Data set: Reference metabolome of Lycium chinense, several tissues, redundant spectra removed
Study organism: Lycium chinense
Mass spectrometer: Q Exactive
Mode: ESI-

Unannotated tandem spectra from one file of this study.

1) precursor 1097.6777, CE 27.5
strong (>30%): 504.309 279.233 578.271 577.268
medium (5-30%): 80.965 78.959 224.069 225.007 505.313 94.981 280.236
weak (<5%): 79.957 164.986 579.271

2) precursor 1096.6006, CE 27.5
strong (>30%): 577.268 80.965
medium (5-30%): 279.233 504.309 225.007 578.271 94.981 164.986 79.957
weak (<5%): 152.986 148.991 122.976

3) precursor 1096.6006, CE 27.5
strong (>30%): 577.268 80.965
medium (5-30%): 504.310 279.233 225.007 94.981 578.271 164.986 79.957
weak (<5%): 148.991 78.959 152.986

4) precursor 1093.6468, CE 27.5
strong (>30%): 277.217 502.294
medium (5-30%): 78.959 503.297 278.220
weak (<5%): 576.331 242.080

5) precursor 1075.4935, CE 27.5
strong (>30%): 116.929 99.926 115.921
medium (5-30%): 1075.495 1031.506
weak (<5%): 953.474 989.490

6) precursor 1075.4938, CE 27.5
strong (>30%): 116.929 99.926 115.921
medium (5-30%): 1075.492 1031.505 953.472 989.494
weak (<5%): 117.929 533.222 1032.506 259.962

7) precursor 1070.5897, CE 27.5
strong (>30%): 757.402 775.411 759.414 230.083
medium (5-30%): 758.404 91.998

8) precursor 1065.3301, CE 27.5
strong (>30%): 609.146 283.025 285.040 284.032
medium (5-30%): 255.030 771.199 227.035 610.149 446.085 293.125

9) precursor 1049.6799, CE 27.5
strong (>30%): 480.309 255.233
medium (5-30%): 78.959 481.313 224.069 256.236

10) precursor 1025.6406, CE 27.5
strong (>30%): 209.118 311.223 249.186 201.113
medium (5-30%): 253.093 227.129 293.211 125.098 312.226
weak (<5%): 445.206 88.988 250.189 485.277 210.122

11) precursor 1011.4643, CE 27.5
strong (>30%): 88.988
weak (<5%): 921.469

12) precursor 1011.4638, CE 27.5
strong (>30%): 88.988

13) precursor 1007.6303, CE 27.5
strong (>30%): 209.118 249.186 201.113
medium (5-30%): 253.093 227.129 116.929 445.208
weak (<5%): 210.122 250.189 171.103 235.082 437.203 163.113 293.212

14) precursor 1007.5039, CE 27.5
strong (>30%): 116.929
medium (5-30%): 99.926 117.019 73.029
weak (<5%): 117.929

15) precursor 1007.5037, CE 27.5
strong (>30%): 116.929
medium (5-30%): 99.926 117.019 73.029
weak (<5%): 117.929

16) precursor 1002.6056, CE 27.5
strong (>30%): 481.257 245.043 152.996 78.959
medium (5-30%): 253.217 171.006 279.233 507.272 482.260
weak (<5%): 227.033

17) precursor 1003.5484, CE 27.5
strong (>30%): 183.139 227.129 775.412
medium (5-30%): 165.128 776.416 71.014
weak (<5%): 101.024 184.143 228.132

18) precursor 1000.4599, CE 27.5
strong (>30%): 937.464 1000.457 191.056
medium (5-30%): 71.014 940.478 430.897 93.034 763.232 845.411 279.885 328.352 112.977 126.085
